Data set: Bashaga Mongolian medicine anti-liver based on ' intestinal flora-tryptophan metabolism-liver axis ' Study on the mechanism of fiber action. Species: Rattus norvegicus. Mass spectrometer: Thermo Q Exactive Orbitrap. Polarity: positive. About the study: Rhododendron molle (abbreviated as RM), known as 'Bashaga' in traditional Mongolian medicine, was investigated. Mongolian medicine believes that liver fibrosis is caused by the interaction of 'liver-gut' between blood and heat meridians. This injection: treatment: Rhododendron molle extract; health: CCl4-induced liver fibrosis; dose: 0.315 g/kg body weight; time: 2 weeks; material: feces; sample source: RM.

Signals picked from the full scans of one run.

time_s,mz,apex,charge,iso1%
327,512.3059,2.5e5,-,-
329,223.1328,1.3e6,-,-
329,598.3375,1.2e6,-,-
329,419.2901,1.2e6,-,-
329,440.2540,1.0e6,-,-
329,424.3896,9.3e5,-,-
329,522.3782,5.9e5,-,-
329,243.1742,5.6e5,-,-
329,217.1586,5.0e5,-,-
329,602.4102,4.5e5,-,-
329,493.3146,3.5e5,-,-
331,545.3437,7.3e5,-,-
331,531.3291,5.0e5,-,-
331,146.0599,4.4e5,-,-
333,332.3149,1.9e6,-,-
333,497.3237,1.8e6,1,16
333,514.3220,1.8e6,-,-
333,499.3396,1.6e6,-,-
333,105.0700,1.5e6,-,-
333,511.3025,1.4e6,-,-
333,473.2885,1.3e6,-,-
333,107.0856,1.3e6,-,-
333,484.3626,1.2e6,-,-
333,483.3092,1.2e6,-,-
333,525.3182,1.1e6,-,-
333,427.2447,1.1e6,-,-
333,109.1013,1.1e6,-,-
333,403.2471,1.1e6,-,-
333,464.3569,1.1e6,-,-
333,513.3185,9.6e5,-,-
333,517.3502,9.1e5,-,-
333,515.3341,9.0e5,-,-
333,535.3245,8.3e5,-,-
333,385.2734,8.3e5,-,-
333,412.2452,8.3e5,-,-
333,273.1846,6.7e5,-,-
333,125.9864,6.6e5,-,-
333,467.2762,6.4e5,-,-
333,179.1065,6.1e5,-,-
333,507.2924,3.1e5,-,-
335,301.2156,2.6e6,-,-
335,145.1012,2.6e6,-,-
335,326.3051,2.4e6,-,-
335,297.2573,2.4e6,-,-
335,185.1325,2.4e6,-,-
335,608.4202,2.3e6,1,47
335,193.1223,2.1e6,-,-
335,217.1949,2.1e6,-,-
335,812.5500,2.1e6,2,79
335,449.2190,2.1e6,-,-
335,173.1325,2.0e6,-,-
335,211.1480,2.0e6,-,-
335,229.1585,1.8e6,-,-
335,169.1223,1.7e6,-,-
335,308.2943,1.6e6,-,-
335,620.3182,1.6e6,1,45
335,291.2315,1.6e6,-,-
335,315.2319,1.5e6,-,-
335,287.2002,1.5e6,-,-
335,167.0128,1.5e6,-,-
335,175.1117,1.4e6,-,-
335,273.2209,1.4e6,-,-
335,355.1909,1.3e6,-,-
335,171.1167,1.2e6,-,-
335,417.3355,1.1e6,-,-
335,157.1011,1.1e6,-,-
335,327.2684,9.0e5,-,-
335,117.0701,8.8e5,-,-
335,123.1170,5.3e5,-,-
335,132.0808,4.5e5,-,-
335,497.2873,4.1e5,-,-
335,155.1065,3.8e5,-,-
335,115.0544,2.7e5,-,-
335,125.0962,2.2e5,-,-
338,804.5654,2.6e6,2,113
338,357.2426,2.1e6,-,-
338,209.1534,1.9e6,-,-
338,187.1480,1.9e6,-,-
338,167.1067,1.9e6,-,-
338,398.3050,1.6e6,-,-
338,177.1274,1.6e6,-,-
338,490.2461,1.6e6,-,-
338,151.1117,1.5e6,-,-
338,131.0856,1.5e6,-,-
338,245.2260,1.4e6,-,-
338,445.3306,1.4e6,1,32
338,163.1116,1.4e6,-,-
338,617.9068,1.4e6,-,-
338,189.1273,1.3e6,-,-
338,839.5100,1.2e6,-,-
338,445.2940,1.0e6,-,-
338,205.1586,1.0e6,-,-
338,533.3445,1.0e6,-,-
338,263.2004,1.0e6,-,-
338,223.1690,1.0e6,-,-
338,143.0855,1.0e6,-,-
338,257.1897,9.6e5,-,-
338,489.2484,9.5e5,-,-
338,481.2923,8.7e5,-,-
338,255.2104,8.2e5,-,-
338,162.0549,7.2e5,-,-
338,584.3271,3.9e5,-,-
338,489.2827,3.6e5,-,-
338,161.0960,3.6e5,-,-
338,129.0699,2.5e5,-,-
340,399.3259,1.4e6,-,-
340,487.2367,8.6e5,-,-
340,513.3550,8.2e5,-,-
340,435.3467,8.0e5,-,-
340,241.1947,7.1e5,-,-
340,447.3461,6.7e5,-,-
342,381.3154,9.8e5,-,-
342,156.1204,9.2e5,-,-
342,464.3186,4.7e5,-,-
344,439.3562,1.8e6,1,40
344,315.1676,1.1e6,-,-
344,459.3099,7.8e5,-,-
344,231.1740,6.8e5,-,-
344,299.2366,6.0e5,-,-
344,389.3197,4.7e5,-,-
346,305.1855,2.1e6,-,-
346,330.2998,1.4e6,-,-
346,432.3097,1.1e6,-,-
346,318.1590,8.3e5,-,-
346,593.3315,7.4e5,-,-
346,293.1856,5.3e5,-,-
346,405.2638,3.9e5,-,-
348,488.3729,1.5e6,1,26
348,225.1483,1.1e6,-,-
348,498.2704,9.8e5,-,-
348,470.3626,9.2e5,-,-
348,387.2892,6.2e5,-,-
348,457.3670,6.1e5,-,-
348,237.1846,4.9e5,-,-
348,248.1482,3.9e5,-,-
348,615.3143,3.5e5,-,-
348,463.3049,3.2e5,-,-
348,130.9664,2.4e5,-,-
348,410.3129,2.3e5,-,-
350,558.3844,1.9e6,1,32
350,401.3376,1.1e6,1,18
350,258.2790,1.1e6,-,-
350,522.3577,6.9e5,-,-
350,110.5220,5.0e5,-,-
350,111.5220,4.1e5,-,-
350,505.3516,3.7e5,-,-
350,171.9930,3.5e5,-,-
350,343.2628,3.5e5,-,-
350,409.2948,3.3e5,-,-
350,541.3562,3.1e5,-,-
350,463.2880,3.1e5,-,-
350,351.2296,2.9e5,-,-
350,414.3085,2.7e5,-,-
350,155.9933,2.3e5,-,-
352,413.2660,1.3e6,-,-
352,327.2681,1.0e6,-,-
352,746.4150,2.3e5,-,-
352,333.2419,1.9e5,-,-
354,443.2882,2.2e6,1,25
354,111.0395,1.6e6,-,-
354,351.3369,8.7e5,-,-
354,465.3000,6.3e5,-,-
354,455.2775,5.9e5,1,42
354,470.2753,5.1e5,-,-
354,523.3036,4.7e5,-,-
354,309.2058,4.7e5,-,-
354,345.2783,4.2e5,-,-
354,518.3483,3.2e5,-,-
354,419.2941,3.1e5,-,-
354,423.2896,2.8e5,-,-
354,186.9810,2.7e5,-,-
354,466.3346,2.4e5,-,-
356,396.3105,2.6e6,-,-
356,356.2947,1.9e6,-,-
356,284.3309,1.8e6,1,23
356,277.1796,1.3e6,-,-
356,256.1456,1.3e6,-,-
356,537.3403,8.1e5,-,-
356,445.3045,6.8e5,-,-
356,392.3136,5.3e5,-,-
356,554.4308,4.3e5,-,-
356,316.3207,4.1e5,-,-
356,263.1640,3.8e5,-,-
356,244.6376,3.1e5,-,-
356,313.2735,2.9e5,-,-
356,465.2830,2.3e5,-,-
356,220.1542,2.2e5,-,-
356,167.0703,2.0e5,-,-
359,369.3473,9.3e5,-,-
359,556.3632,7.7e5,-,-
359,399.2125,5.4e5,-,-
359,421.3447,5.1e5,-,-
359,416.3242,4.8e5,-,-
359,196.0168,3.1e5,-,-
359,289.1796,2.5e5,-,-
359,364.2328,2.0e5,-,-
361,261.2211,1.5e6,-,-
361,390.2719,1.0e6,-,-
361,266.2840,7.1e5,-,-
361,411.2504,6.1e5,-,-
361,388.3053,5.5e5,-,-
361,132.0808,4.2e5,-,-
361,349.2372,3.8e5,-,-
361,333.2058,3.2e5,-,-
361,158.9614,2.9e5,-,-
361,486.2298,2.8e5,-,-
361,324.6875,2.8e5,-,-
361,470.2582,2.5e5,-,-
361,184.0030,2.4e5,-,-
361,199.9879,2.3e5,-,-
361,660.4513,2.1e5,-,-
361,336.2379,2.0e5,-,-
363,582.3420,1.8e6,-,-
363,356.2791,1.5e6,-,-
363,572.3635,1.3e6,1,27
363,302.3233,1.1e6,-,-
363,272.2946,8.3e5,-,-
363,301.2524,7.2e5,-,-
363,283.2420,6.3e5,-,-
363,254.2842,4.9e5,-,-
363,432.3195,3.8e5,-,-
363,172.1696,3.4e5,-,-
365,403.2953,2.2e6,1,22
365,329.2472,1.7e6,-,-
365,406.3428,1.2e6,-,-
365,347.2579,5.8e5,-,-
365,577.3181,3.9e5,-,-
365,369.2784,3.1e5,-,-
365,239.1641,2.8e5,-,-
367,243.2107,2.6e6,1,18
367,229.1950,1.5e6,-,-
367,471.3102,1.3e6,1,33
367,415.2821,1.2e6,-,-
367,195.1380,1.0e6,-,-
367,181.1223,6.1e5,-,-
367,382.2436,4.9e5,-,-
367,528.2639,4.6e5,-,-
367,385.2376,3.1e5,-,-
367,456.3545,2.4e5,-,-
367,398.3138,2.0e5,-,-
369,441.3717,2.5e6,1,35
369,415.3204,1.9e6,-,-
369,317.2474,1.9e6,-,-
369,423.3619,1.7e6,1,29
369,426.4051,1.7e6,1,29
369,405.3147,1.5e6,1,34
369,201.1637,1.5e6,-,-
369,261.1848,1.2e6,-,-
369,231.1743,1.2e6,-,-
369,203.1795,1.2e6,-,-
369,239.1428,1.0e6,2,43
369,484.2750,9.7e5,-,-
369,513.3550,9.5e5,-,-
369,513.3185,8.5e5,-,-
369,311.6980,8.1e5,-,-
369,357.2969,8.0e5,-,-
369,304.2997,7.6e5,-,-
369,492.3534,6.1e5,-,-
369,531.3292,5.5e5,-,-
369,531.3657,5.5e5,-,-
369,533.3447,5.4e5,-,-
369,529.2715,4.7e5,-,-
369,330.2635,4.7e5,-,-
369,200.2470,4.2e5,-,-
369,447.3093,3.8e5,-,-
369,241.1950,3.8e5,-,-
369,429.2611,3.7e5,-,-
369,259.2056,3.2e5,-,-
369,419.3292,3.1e5,-,-
369,513.3000,3.1e5,-,-
369,481.2935,3.0e5,-,-
369,561.3398,2.7e5,-,-
369,299.2007,2.6e5,-,-
369,519.3129,2.6e5,-,-
369,518.3846,1.9e5,-,-
369,516.3736,1.9e5,-,-
371,189.1638,2.6e6,1,23
371,475.3402,2.3e6,1,30
371,161.1325,1.5e6,-,-
371,411.3255,1.4e6,1,30
371,524.3712,1.3e6,1,29
371,133.1013,1.2e6,-,-
371,481.3290,1.1e6,1,32
371,187.1481,1.0e6,-,-
371,249.1849,1.0e6,-,-
371,193.1588,1.0e6,-,-
371,149.1325,9.8e5,-,-
371,207.1744,9.5e5,-,-
371,209.1172,8.7e5,-,-
371,163.1481,7.1e5,-,-
371,209.1535,7.0e5,-,-
371,293.1748,5.9e5,-,-
371,519.3660,5.5e5,-,-
371,217.1951,5.4e5,-,-
371,265.1798,5.2e5,-,-
371,213.1636,5.0e5,-,-
371,217.1587,4.8e5,-,-
371,503.3355,4.4e5,-,-
371,642.3687,4.3e5,-,-
371,369.2611,3.9e5,-,-
371,535.3239,3.8e5,-,-
371,400.3291,3.7e5,-,-
371,461.3001,3.7e5,-,-
371,237.1484,3.3e5,-,-
371,200.2274,3.2e5,-,-
371,278.1960,3.0e5,-,-
371,530.3525,2.7e5,-,-
371,321.2422,2.3e5,-,-
371,271.2054,2.3e5,-,-
371,426.3078,2.3e5,-,-
371,467.2790,2.2e5,-,-
374,263.2368,2.7e6,1,19
374,175.1482,2.1e6,1,22
374,321.2574,2.1e6,-,-
374,135.1169,1.9e6,-,-
374,215.1794,1.8e6,1,20
374,281.2473,1.6e6,1,19
374,247.1691,1.5e6,-,-
374,147.1169,1.4e6,-,-
374,235.1692,1.3e6,-,-
374,395.3308,1.2e6,1,26
374,497.3234,1.2e6,1,31
374,245.1534,1.2e6,-,-
374,245.2262,1.1e6,-,-
374,333.1669,1.1e6,-,-
374,219.1742,1.0e6,-,-
374,531.2728,1.0e6,-,-
374,121.1014,9.7e5,-,-
374,429.3363,9.0e5,1,41
374,237.1120,8.7e5,-,-
374,207.1380,8.0e5,-,-
374,317.2682,7.9e5,-,-
374,248.1483,7.8e5,2,32
374,488.2456,7.4e5,1,25
374,377.3204,7.1e5,-,-
374,393.3151,6.8e5,-,-
374,441.2243,6.6e5,-,-
374,199.1482,6.5e5,-,-
374,243.1742,6.1e5,-,-
374,839.5088,6.1e5,-,-
374,191.1794,5.9e5,-,-
374,515.3355,5.9e5,-,-
374,237.1848,5.9e5,-,-
374,823.5383,5.6e5,-,-
374,498.3574,5.6e5,-,-
374,527.3344,4.5e5,-,-
374,319.2267,4.4e5,-,-
374,229.1587,4.3e5,-,-
374,285.2423,3.9e5,-,-
374,179.1431,3.9e5,-,-
374,333.2635,3.7e5,-,-
374,447.2719,3.6e5,-,-
374,716.3690,3.5e5,-,-
374,519.3299,3.2e5,-,-
374,273.1848,3.0e5,-,-
374,491.2986,2.9e5,-,-
374,491.3366,2.9e5,-,-
374,543.3289,2.7e5,-,-
374,172.9564,2.7e5,-,-
374,533.3089,2.7e5,-,-
374,276.2038,2.5e5,-,-
374,169.1223,2.5e5,-,-
374,511.3033,2.3e5,-,-
374,117.0702,2.3e5,-,-
374,124.0395,2.2e5,-,-
376,550.4099,1.3e6,-,-
376,532.3677,1.1e6,-,-
376,401.2320,9.9e5,-,-
376,435.3231,9.4e5,-,-
376,296.2948,8.1e5,-,-
376,205.1587,7.7e5,-,-
376,398.3260,6.5e5,-,-
376,245.1899,3.4e5,-,-
376,493.2929,3.3e5,-,-
376,270.2790,2.9e5,-,-
376,199.9879,2.3e5,-,-
378,314.3052,9.8e5,-,-
378,344.3159,6.1e5,-,-
378,138.0550,2.1e5,-,-
380,328.3208,2.0e6,1,19
380,598.3368,9.0e5,-,-
380,325.2523,8.3e5,-,-
380,361.2734,6.8e5,-,-
382,298.3103,2.5e6,1,19
382,468.3081,2.0e6,1,24
382,449.3354,1.9e6,1,23
382,371.2580,1.7e6,1,28
382,454.2923,1.5e6,-,-
382,429.2402,9.8e5,-,-
382,327.2681,8.5e5,-,-
382,486.2297,5.6e5,-,-
382,604.3236,4.4e5,-,-
382,428.3245,4.1e5,-,-
382,289.1796,3.6e5,-,-
382,123.0405,3.1e5,-,-
382,124.0871,2.7e5,-,-
382,370.2950,2.3e5,-,-
382,573.3169,1.9e5,-,-
384,421.3180,1.9e6,1,28
384,346.3315,1.9e6,-,-
